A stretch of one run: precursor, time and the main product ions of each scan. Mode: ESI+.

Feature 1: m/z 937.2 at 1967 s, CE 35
strong (>30%): 487.0

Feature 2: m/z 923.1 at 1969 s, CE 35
strong (>30%): 473.0
medium (5-30%): 474.0

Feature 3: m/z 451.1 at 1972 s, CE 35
strong (>30%): 318.9
medium (5-30%): 319.9

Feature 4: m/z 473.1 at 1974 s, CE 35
strong (>30%): 341.0
medium (5-30%): 341.9
weak (<5%): 405.9 154.9

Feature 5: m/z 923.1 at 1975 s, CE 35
strong (>30%): 473.0
medium (5-30%): 474.0

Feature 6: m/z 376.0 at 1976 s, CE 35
strong (>30%): 307.9
medium (5-30%): 308.8

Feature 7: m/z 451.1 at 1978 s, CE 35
strong (>30%): 319.0
medium (5-30%): 320.0

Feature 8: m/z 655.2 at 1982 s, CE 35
strong (>30%): 331.0 492.9

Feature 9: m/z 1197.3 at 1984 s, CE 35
strong (>30%): 617.1
medium (5-30%): 618.0 471.0

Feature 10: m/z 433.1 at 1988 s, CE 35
strong (>30%): 287.0
medium (5-30%): 288.0

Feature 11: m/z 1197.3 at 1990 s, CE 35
strong (>30%): 617.0
medium (5-30%): 618.0 471.0

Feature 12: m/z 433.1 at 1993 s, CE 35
strong (>30%): 287.0
medium (5-30%): 288.0

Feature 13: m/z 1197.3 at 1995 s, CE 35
strong (>30%): 617.1
medium (5-30%): 618.1 471.0 471.2

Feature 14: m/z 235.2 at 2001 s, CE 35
strong (>30%): 85.9
medium (5-30%): 87.0

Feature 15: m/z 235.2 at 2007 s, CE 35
strong (>30%): 85.9
medium (5-30%): 86.9

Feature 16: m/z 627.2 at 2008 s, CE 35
strong (>30%): 465.0 303.0
medium (5-30%): 494.9 466.0 333.1 332.9

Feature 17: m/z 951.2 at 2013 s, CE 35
strong (>30%): 487.0
medium (5-30%): 488.0

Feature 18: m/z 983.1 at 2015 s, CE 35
strong (>30%): 658.9 820.7
medium (5-30%): 660.0 519.0 821.7 819.8 656.9 818.7
weak (<5%): 680.9

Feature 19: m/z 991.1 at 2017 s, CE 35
strong (>30%): 667.0 828.6
medium (5-30%): 527.0 667.9 688.9 829.5

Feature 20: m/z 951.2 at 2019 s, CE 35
strong (>30%): 487.0
medium (5-30%): 488.1

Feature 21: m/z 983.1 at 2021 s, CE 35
strong (>30%): 659.0 820.7
medium (5-30%): 660.0 519.0 821.8 821.5 819.8 657.0
weak (<5%): 818.7 520.0 680.9

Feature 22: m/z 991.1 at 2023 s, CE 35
strong (>30%): 667.0 828.6
medium (5-30%): 668.0 527.0 829.6 688.9
weak (<5%): 665.9

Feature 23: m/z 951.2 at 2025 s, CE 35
strong (>30%): 487.0

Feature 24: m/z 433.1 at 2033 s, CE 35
strong (>30%): 287.0
medium (5-30%): 288.0

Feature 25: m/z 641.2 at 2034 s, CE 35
strong (>30%): 317.0
medium (5-30%): 478.9
weak (<5%): 302.0

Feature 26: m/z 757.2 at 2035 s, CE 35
strong (>30%): 287.0 432.9
medium (5-30%): 594.9 594.7 433.9

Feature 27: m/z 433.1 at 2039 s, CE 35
strong (>30%): 287.0
medium (5-30%): 287.9

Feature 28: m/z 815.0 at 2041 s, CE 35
strong (>30%): 439.9 437.9 441.9
medium (5-30%): 345.9 343.8 438.9 533.9 440.9 242.0 618.9 531.9 457.5 433.0 433.9 533.6 532.1 347.8
weak (<5%): 457.2 287.0 286.8 535.7

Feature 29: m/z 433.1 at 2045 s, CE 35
strong (>30%): 287.0
medium (5-30%): 288.0

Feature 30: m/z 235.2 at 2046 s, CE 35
strong (>30%): 86.0
medium (5-30%): 86.9

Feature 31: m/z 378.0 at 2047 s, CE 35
strong (>30%): 309.9
medium (5-30%): 308.9 310.9

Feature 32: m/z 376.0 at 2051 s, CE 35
strong (>30%): 307.9
medium (5-30%): 308.9

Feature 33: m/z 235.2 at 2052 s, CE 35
strong (>30%): 86.0
weak (<5%): 86.9

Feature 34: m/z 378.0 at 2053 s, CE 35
strong (>30%): 309.9
medium (5-30%): 310.8 308.9
weak (<5%): 307.8

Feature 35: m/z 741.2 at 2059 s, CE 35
strong (>30%): 448.9 594.9 303.0
medium (5-30%): 431.0 413.0 576.9
weak (<5%): 559.0

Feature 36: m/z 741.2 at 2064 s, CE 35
strong (>30%): 449.0 595.0 303.0
medium (5-30%): 413.0 431.0 577.0
weak (<5%): 596.1 345.1

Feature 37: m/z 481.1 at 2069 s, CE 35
strong (>30%): 319.0

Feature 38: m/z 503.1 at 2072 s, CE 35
strong (>30%): 341.0
medium (5-30%): 184.9 341.9 420.6

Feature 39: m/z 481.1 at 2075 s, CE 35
strong (>30%): 319.0

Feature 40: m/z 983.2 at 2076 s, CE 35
strong (>30%): 503.0
medium (5-30%): 504.0

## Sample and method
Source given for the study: Lotus japonicus
Acquired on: LTQ-FT (Thermo Fisher Scientific)
Sample: tissue: stem; organism: Lotus japonicus; ecotype: B-129
Title: Metabolic profiling of flavonoids in Lotus japonicus
Repository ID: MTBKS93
